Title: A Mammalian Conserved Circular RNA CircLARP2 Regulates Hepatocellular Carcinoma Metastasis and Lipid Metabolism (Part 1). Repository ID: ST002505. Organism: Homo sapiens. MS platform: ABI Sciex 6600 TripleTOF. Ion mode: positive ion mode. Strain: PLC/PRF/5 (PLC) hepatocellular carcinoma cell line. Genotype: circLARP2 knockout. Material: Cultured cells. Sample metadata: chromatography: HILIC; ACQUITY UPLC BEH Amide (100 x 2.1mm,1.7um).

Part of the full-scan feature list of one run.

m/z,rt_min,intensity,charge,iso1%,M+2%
894.206,5.61,2.5e3,-,-,-
870.240,5.61,2.4e3,-,-,-
192.013,5.62,2.0e4,-,-,-
700.313,5.62,5.6e3,-,-,-
546.081,5.62,5.0e3,-,-,-
158.114,5.62,4.8e3,-,-,-
435.052,5.62,3.5e3,1,39,-
678.327,5.62,2.7e3,-,-,-
347.061,5.62,2.6e3,-,-,-
476.132,5.62,2.2e3,-,-,-
258.040,5.63,7.2e3,-,-,-
152.021,5.63,6.9e3,-,-,-
198.021,5.63,5.4e3,-,-,-
514.086,5.63,3.8e3,-,-,-
475.036,5.63,2.6e3,-,-,-
233.086,5.63,2.4e3,-,-,-
180.098,5.63,2.1e3,-,-,-
153.586,5.64,4.8e3,-,-,-
340.043,5.64,4.5e3,-,-,-
282.001,5.64,4.4e3,-,-,-
280.025,5.64,3.9e3,-,-,-
391.051,5.64,2.2e3,-,-,-
321.983,5.66,6.6e3,-,-,-
403.986,5.66,2.6e3,-,-,-
544.038,5.66,2.1e3,-,-,-
120.100,5.67,4.4e3,-,-,-
292.960,5.67,4.3e3,-,-,-
162.024,5.67,4.1e3,-,-,-
226.986,5.67,3.8e3,-,-,-
269.996,5.67,3.7e3,-,-,-
353.117,5.67,3.4e3,-,-,-
315.074,5.67,3.2e3,-,-,-
144.926,5.67,2.9e3,-,-,-
250.947,5.67,2.7e3,-,-,-
284.971,5.67,2.6e3,-,-,-
144.983,5.67,2.6e3,-,-,-
125.020,5.68,1.5e4,-,-,-
357.057,5.68,5.0e3,-,-,-
140.042,5.68,4.7e3,-,-,-
268.013,5.68,3.9e3,-,-,-
470.128,5.68,2.8e3,-,-,-
200.067,5.69,1.5e4,1,11,11
345.198,5.69,8.5e3,1,20,-
275.058,5.69,6.9e3,-,-,-
246.030,5.69,4.3e3,-,-,-
141.985,5.69,4.2e3,-,-,-
247.137,5.70,9.6e3,1,11,-
387.070,5.70,9.5e3,-,-,-
203.138,5.70,8.5e3,-,-,-
161.616,5.70,7.1e3,-,-,-
102.090,5.70,6.3e3,-,-,-
552.072,5.70,6.1e3,-,-,-
204.122,5.70,5.0e3,-,-,-
411.031,5.70,4.7e3,-,-,-
303.063,5.70,4.0e3,-,-,-
444.102,5.70,3.4e3,-,-,-
324.219,5.70,2.9e3,-,-,-
279.048,5.70,2.7e3,-,-,-
255.099,5.70,2.7e3,-,-,-
283.026,5.70,2.3e3,-,-,-
101.033,5.70,2.2e3,-,-,-
118.061,5.71,1.9e4,1,6,-
120.001,5.71,1.8e4,-,-,-
458.115,5.71,5.4e3,1,20,-
140.994,5.71,4.9e3,-,-,-
640.124,5.71,4.1e3,2,70,-
810.185,5.71,3.9e3,1,31,-
834.150,5.71,3.6e3,-,-,-
211.106,5.71,2.7e3,-,-,-
343.023,5.71,2.7e3,-,-,-
1049.134,5.71,2.5e3,-,-,-
189.121,5.71,2.3e3,-,-,-
486.237,5.71,2.2e3,-,-,-
975.190,5.71,2.1e3,1,52,-
599.152,5.71,2.1e3,-,-,-
325.133,5.72,1.2e4,1,14,-
103.038,5.72,1.1e4,-,-,-
468.089,5.72,9.3e3,-,-,-
466.167,5.72,8.7e3,-,-,-
321.041,5.72,8.7e3,-,-,-
170.117,5.72,7.7e3,-,-,-
609.127,5.72,7.2e3,-,-,-
710.655,5.72,4.2e3,2,46,-
607.209,5.72,2.6e3,-,-,-
750.166,5.72,2.6e3,1,49,-
599.159,5.72,2.3e3,-,-,-
1042.151,5.72,2.1e3,-,-,-
369.222,5.72,2.1e3,-,-,-
669.147,5.73,6.7e3,1,33,-
869.225,5.73,6.6e3,1,49,16
640.133,5.73,4.9e3,2,60,-
569.610,5.73,4.4e3,2,40,-
603.120,5.73,3.8e3,1,32,-
403.226,5.73,3.0e3,-,-,-
497.190,5.73,2.4e3,-,-,-
519.175,5.73,2.3e3,-,-,-
645.103,5.73,2.2e3,-,-,-
744.159,5.73,2.2e3,-,-,-
440.093,5.73,2.1e3,-,-,-
786.148,5.73,2.1e3,-,-,-
